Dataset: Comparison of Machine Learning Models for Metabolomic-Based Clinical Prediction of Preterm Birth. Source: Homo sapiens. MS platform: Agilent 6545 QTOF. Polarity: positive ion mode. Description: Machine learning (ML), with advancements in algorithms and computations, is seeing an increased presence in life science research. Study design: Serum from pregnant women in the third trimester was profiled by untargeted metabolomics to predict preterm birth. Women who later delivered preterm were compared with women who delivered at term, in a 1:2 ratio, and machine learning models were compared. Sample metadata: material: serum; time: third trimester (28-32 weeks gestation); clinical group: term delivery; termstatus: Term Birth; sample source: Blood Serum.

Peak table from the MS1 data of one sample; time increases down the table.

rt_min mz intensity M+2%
6.12 89.939 2.8e2 -
6.12 283.151 8.6e2 -
6.13 255.120 8.1e2 -
6.13 271.147 5.6e2 -
6.13 282.167 4.2e2 -
6.13 82.022 2.7e2 -
6.13 245.186 9.9e2 -
6.13 253.140 3.9e2 -
6.15 61.508 5.1e2 -
6.15 140.068 3.0e2 -
6.16 204.099 9.2e2 -
6.16 225.110 4.2e2 -
6.16 390.221 3.8e2 -
6.16 202.099 2.9e2 -
6.16 249.109 2.8e2 -
6.17 265.141 4.0e2 -
6.18 315.176 5.1e2 -
6.18 552.342 4.2e2 -
6.19 89.940 2.5e2 -
6.19 82.022 3.1e2 -
6.19 381.187 2.7e2 -
6.20 551.339 1.3e3 -
6.20 211.094 7.9e2 -
6.20 303.119 5.5e2 -
6.20 134.547 3.3e2 -
6.20 325.161 4.9e2 -
6.20 233.075 4.4e2 -
6.20 104.008 3.0e2 -
6.21 943.988 3.5e2 -
6.21 177.007 3.1e2 -
6.22 309.166 2.8e2 -
6.23 241.141 5.0e2 -
6.23 233.114 3.3e2 -
6.24 61.508 4.6e2 -
6.24 239.161 5.9e2 -
6.24 107.950 3.2e2 -
6.25 302.232 8.0e2 -
6.25 357.188 5.6e2 -
6.25 595.365 1.1e3 -
6.26 221.114 1.0e3 -
6.26 77.999 3.6e2 -
6.26 237.109 9.1e2 -
6.26 78.997 3.7e2 -
6.26 82.021 2.7e2 -
6.28 197.078 6.1e2 -
6.28 129.958 3.7e2 -
6.28 104.008 3.7e2 -
6.28 249.109 3.5e2 -
6.28 521.292 2.7e2 -
6.29 144.138 9.8e2 -
6.29 253.140 3.3e2 -
6.30 264.157 1.2e3 -
6.31 267.120 6.2e2 -
6.31 243.157 3.9e2 -
6.31 303.119 3.6e2 -
6.31 105.033 3.0e2 -
6.33 639.391 7.4e2 -
6.33 302.232 3.4e2 -
6.34 140.068 2.7e2 -
6.34 100.112 2.4e2 -
6.35 261.109 8.3e2 -
6.35 323.145 5.9e2 -
6.35 683.417 4.5e2 -
6.35 363.216 4.3e2 -
6.35 97.968 3.0e2 -
6.37 235.130 4.2e2 -
6.37 89.940 2.7e2 -
6.38 209.114 6.0e2 -
6.38 353.202 5.3e2 -
6.38 299.146 4.9e2 -
6.38 369.186 3.8e2 -
6.38 279.156 3.4e2 -
6.39 311.146 3.7e2 -
6.39 252.156 8.9e2 -
6.39 235.094 3.4e2 -
6.40 134.118 2.8e2 -
6.40 177.006 3.1e2 -
6.41 157.080 5.0e2 -
6.41 89.939 2.7e2 -
6.41 390.253 3.2e2 -
6.41 100.112 3.0e2 -
6.42 357.188 6.5e2 -
6.42 337.161 6.1e2 -
6.42 375.216 5.4e2 -
6.42 281.135 3.0e2 -
6.43 255.192 4.3e2 -
6.43 144.138 3.9e2 -
6.44 134.096 9.8e2 -
6.45 122.096 6.4e2 -
6.45 293.135 6.1e2 -
6.45 253.140 3.5e2 -
6.46 195.099 7.9e2 -
6.46 397.229 4.9e2 -
6.46 243.156 4.3e2 -
6.46 78.998 3.6e2 -
6.46 111.968 4.2e2 -
6.47 295.151 3.9e2 -
6.47 329.156 3.3e2 -
6.47 433.275 5.0e2 -
6.47 251.125 3.7e2 -
6.48 277.141 4.1e2 -
6.48 104.008 3.2e2 -
6.49 279.120 3.5e2 -
6.49 100.112 3.2e2 -
6.49 268.224 3.0e2 -
6.50 177.007 3.6e2 -
6.50 114.965 2.7e2 -
6.51 191.104 1.2e3 -
6.52 419.242 4.3e2 -
6.52 214.143 6.1e2 -
6.52 134.118 3.0e2 -
6.53 441.255 4.5e2 -
6.53 89.940 3.7e2 -
6.53 302.031 3.2e2 -
6.53 61.509 3.1e2 -
6.54 86.517 3.9e2 -
6.54 269.136 3.1e2 -
6.55 463.269 3.4e2 -
6.55 477.302 8.7e2 -
6.55 432.256 4.6e2 -
6.56 129.958 2.6e2 -
6.56 943.989 3.7e2 -
6.57 140.068 2.9e2 -
6.57 521.328 9.8e2 -
6.57 107.951 3.1e2 -
6.58 205.122 4.3e2 -
6.58 121.088 1.0e3 -
6.58 264.231 4.2e2 -
6.59 219.175 8.0e2 -
6.59 253.140 4.0e2 -
6.59 114.965 2.5e2 -
6.60 144.138 7.3e2 -
6.60 263.125 6.4e2 -
6.60 122.096 6.2e2 -
6.60 267.120 3.4e2 -
6.61 387.234 3.5e2 -
6.61 339.177 2.4e2 -
6.61 170.575 7.0e2 -
6.61 236.162 4.1e2 -
6.62 237.146 1.2e3 -
6.62 565.354 1.0e3 -
6.62 261.169 1.0e3 -
6.62 243.158 8.5e2 -
6.62 331.208 8.7e2 -
6.62 305.133 6.3e2 -
6.62 193.120 5.9e2 -
6.62 287.183 5.0e2 -
6.63 214.143 7.9e2 -
6.63 314.232 4.6e2 -
6.64 177.006 3.2e2 -
6.65 278.172 4.6e2 -
6.66 269.114 5.1e2 -
6.66 609.380 1.1e3 -
6.67 112.966 2.9e2 -
6.67 183.101 2.7e2 -
6.67 142.562 6.8e2 -
6.67 401.168 4.9e2 -
6.67 289.096 3.1e2 -
6.68 227.125 6.6e2 -
6.68 109.101 4.3e2 -
6.68 119.960 3.7e2 -
6.68 331.151 3.3e2 -
6.69 129.958 3.0e2 -
6.70 311.145 6.4e2 -
6.70 313.161 1.0e3 -
6.70 653.406 9.1e2 -
6.70 293.135 3.2e2 -
6.71 170.154 1.1e3 -
6.72 240.232 9.2e2 -
6.72 285.166 6.5e2 -
6.72 375.234 6.5e2 -
6.72 271.115 5.1e2 -
6.73 263.161 1.3e3 -
6.73 360.211 5.2e2 -
6.74 697.432 5.0e2 -
6.74 89.940 3.5e2 -
6.74 382.224 7.1e2 -
6.75 251.125 4.8e2 -
6.75 100.112 4.2e2 -
6.76 208.134 5.2e2 -
6.76 107.950 3.2e2 -
6.76 301.162 2.4e2 -
6.76 97.969 3.8e2 -
6.77 131.929 5.4e2 -
6.77 269.171 4.2e2 -
6.77 261.109 3.2e2 -
6.77 741.458 3.8e2 -
6.77 140.068 2.7e2 -
6.78 86.517 3.8e2 -
6.78 177.089 2.8e2 -
6.79 257.172 7.5e2 -
6.79 404.237 7.4e2 -
6.79 226.974 4.7e2 -
6.79 253.141 4.0e2 -
6.79 419.260 3.6e2 -
6.79 237.109 9.7e2 -
6.79 329.192 5.3e2 -
6.80 334.237 3.9e2 -
6.80 263.125 3.6e2 -
6.81 177.006 3.1e2 -
6.81 193.120 6.4e2 -
6.82 90.008 1.0e3 -
6.82 404.738 3.7e2 -
6.82 233.115 2.4e2 -
6.82 210.146 6.9e2 -
6.82 104.008 4.1e2 -
6.82 217.081 4.1e2 -
6.83 61.508 4.5e2 -
6.83 126.549 5.1e2 -
6.83 426.752 3.1e2 -
6.83 369.187 3.0e2 -
6.83 267.120 2.3e2 -
6.84 188.164 3.1e2 -
6.84 112.966 3.0e2 -
6.85 426.250 6.8e2 -
6.85 89.940 3.6e2 -
6.85 373.219 3.3e2 -
6.86 448.263 5.5e2 -
6.86 470.277 4.4e2 -
6.86 277.141 3.3e2 -
6.87 122.019 3.9e2 -
6.88 943.988 3.8e2 -
6.88 97.969 3.2e2 -
6.88 315.177 6.9e2 -
6.89 205.120 7.5e2 -
6.89 264.158 4.5e2 -
6.89 82.021 2.8e2 -
6.90 293.171 3.7e2 -
6.90 325.161 2.5e2 -
6.90 89.940 3.2e2 -
6.91 230.175 4.8e2 -
6.91 389.214 3.5e2 -
6.92 195.138 8.0e2 -
6.92 301.198 5.8e2 -
6.92 149.540 2.9e2 -
6.92 449.211 6.6e2 -
6.92 157.122 5.2e2 -
6.92 271.151 5.0e2 -
6.92 257.047 2.8e2 -
6.93 125.096 7.6e2 -
6.93 298.073 7.1e2 -
6.93 212.019 5.7e2 -
6.93 287.080 5.0e2 -
6.93 153.091 4.0e2 -
6.93 302.044 3.4e2 -
6.93 514.303 3.0e2 -
6.93 289.141 2.8e2 -
6.93 142.056 7.1e2 -
6.93 132.549 6.1e2 -
6.93 433.239 2.8e2 -
6.94 222.102 6.2e2 -
6.94 249.146 4.4e2 -
6.94 492.289 4.1e2 -
6.94 223.094 5.7e2 -
6.94 69.994 3.2e2 -
6.94 117.959 3.0e2 -
6.94 104.008 2.7e2 -
6.94 251.124 2.4e2 -
6.95 943.988 2.5e2 -
6.95 140.068 3.1e2 -
6.96 213.147 1.3e3 -
6.96 158.154 4.3e2 -
6.97 323.146 4.5e2 -
6.97 86.517 3.3e2 -
6.98 299.109 1.0e3 -
6.98 279.039 5.4e2 -
6.98 193.119 5.3e2 -
6.98 328.247 5.0e2 -
6.98 233.115 3.9e2 -
6.98 339.140 3.6e2 -
6.98 313.161 4.2e2 -
6.98 355.208 3.2e2 -
6.99 265.104 4.9e2 -
7.01 104.008 4.2e2 -
7.01 283.151 3.9e2 -
7.02 112.967 3.3e2 -
7.02 122.097 3.1e2 -
7.02 263.161 3.0e2 -
7.02 209.151 3.8e2 -
7.02 129.958 3.1e2 -
7.03 448.295 3.8e2 -
7.04 253.141 5.2e2 -
7.04 265.141 4.5e2 -
7.04 119.959 3.0e2 -
7.05 233.114 5.1e2 -
7.05 311.145 2.9e2 -
7.06 261.109 9.5e2 -
7.06 339.140 3.2e2 -
7.06 140.962 2.6e2 -
7.07 292.153 6.0e2 -
7.07 177.006 3.0e2 -
7.08 236.162 1.0e3 -
7.08 381.187 4.2e2 -
7.08 86.517 3.1e2 -
7.09 114.966 3.6e2 -
7.09 117.959 2.6e2 -
7.09 82.022 2.5e2 -
7.09 251.125 5.9e2 -
7.09 535.343 4.4e2 -
7.10 101.949 7.9e2 -
7.10 279.156 1.2e3 -
7.10 253.104 6.7e2 -
7.10 254.173 3.2e2 -
7.11 943.988 3.8e2 -
7.11 77.998 3.2e2 -
7.11 285.203 3.0e2 -
7.11 491.315 2.7e2 -
7.11 156.965 2.5e2 -
7.11 667.422 6.5e2 -
7.12 623.396 6.6e2 -
7.13 367.218 6.1e2 -
7.13 579.370 5.6e2 -
7.13 293.171 2.8e2 -
7.13 214.918 2.7e2 -
7.13 711.448 5.2e2 -
7.13 490.297 3.6e2 -
7.13 311.182 3.2e2 -
7.13 253.177 3.2e2 -
7.13 389.734 3.0e2 -
7.13 129.958 3.0e2 -
7.14 122.019 4.1e2 -
7.14 86.517 3.4e2 -
7.15 389.232 8.5e2 -
7.15 263.125 4.5e2 -
7.15 411.747 3.7e2 -
7.15 279.120 3.2e2 -
7.16 142.042 3.6e2 -
7.16 89.940 3.4e2 -
7.16 205.119 9.5e2 -
7.16 163.075 8.7e2 -
7.16 270.205 4.1e2 -
7.17 292.188 5.4e2 -
7.17 145.064 2.9e2 -
7.18 433.259 7.8e2 -
7.18 293.172 2.7e2 -
7.18 320.182 2.2e2 -
7.18 328.096 1.2e3 -
7.18 239.163 1.2e3 -
7.18 411.245 8.3e2 -
7.18 140.068 4.6e2 -
7.18 615.307 3.9e2 -
7.18 245.070 3.1e2 -
7.18 609.290 2.8e2 -
7.19 587.309 1.2e3 -
7.19 171.102 1.0e3 -
7.19 382.144 7.5e2 -
7.19 455.271 7.4e2 -
7.19 398.109 3.5e2 -
7.19 603.280 3.1e2 -
7.19 259.062 2.8e2 -
7.19 370.129 2.5e2 -
7.19 125.095 8.5e2 -
7.19 477.285 5.9e2 -
7.19 292.211 5.7e2 -
7.19 376.126 5.1e2 -
7.19 165.056 4.6e2 -
7.19 263.161 4.1e2 -
7.19 381.118 3.7e2 -
7.19 755.474 3.1e2 -
7.20 158.154 7.2e2 -
7.20 221.154 3.8e2 -
7.20 404.125 3.4e2 -
7.20 254.247 1.1e3 -
7.20 301.198 5.1e2 -
7.20 277.190 4.2e2 -
7.20 360.140 2.8e2 -
7.21 455.773 3.6e2 -
7.21 321.166 2.6e2 -
7.22 389.243 6.1e2 -
7.22 311.145 4.5e2 -
7.22 373.218 4.4e2 -
7.22 69.994 3.4e2 -
7.23 466.315 8.6e2 -
7.23 477.785 3.8e2 -
7.23 488.298 8.1e2 -
7.23 223.097 4.4e2 -
7.23 252.634 4.1e2 -
7.23 253.139 2.4e2 -
7.24 543.323 3.4e2 -
7.25 263.122 4.7e2 -
7.25 181.086 3.5e2 -
7.25 266.146 5.1e2 -
7.25 369.187 5.0e2 -
7.25 499.297 4.9e2 -
7.25 521.310 4.0e2 -
7.26 170.083 6.5e2 -
7.26 291.156 4.0e2 -
7.26 565.336 3.0e2 -
7.26 345.223 1.1e3 -
7.26 219.159 9.1e2 -
7.26 131.001 7.7e2 -
7.26 238.133 7.6e2 -
7.26 188.000 7.5e2 -
7.26 320.100 5.3e2 -
7.26 150.072 4.0e2 -
7.26 313.097 3.8e2 -
7.26 251.125 3.2e2 -
7.26 365.192 2.9e2 -
7.27 327.140 9.3e2 -
7.27 127.112 6.1e2 -
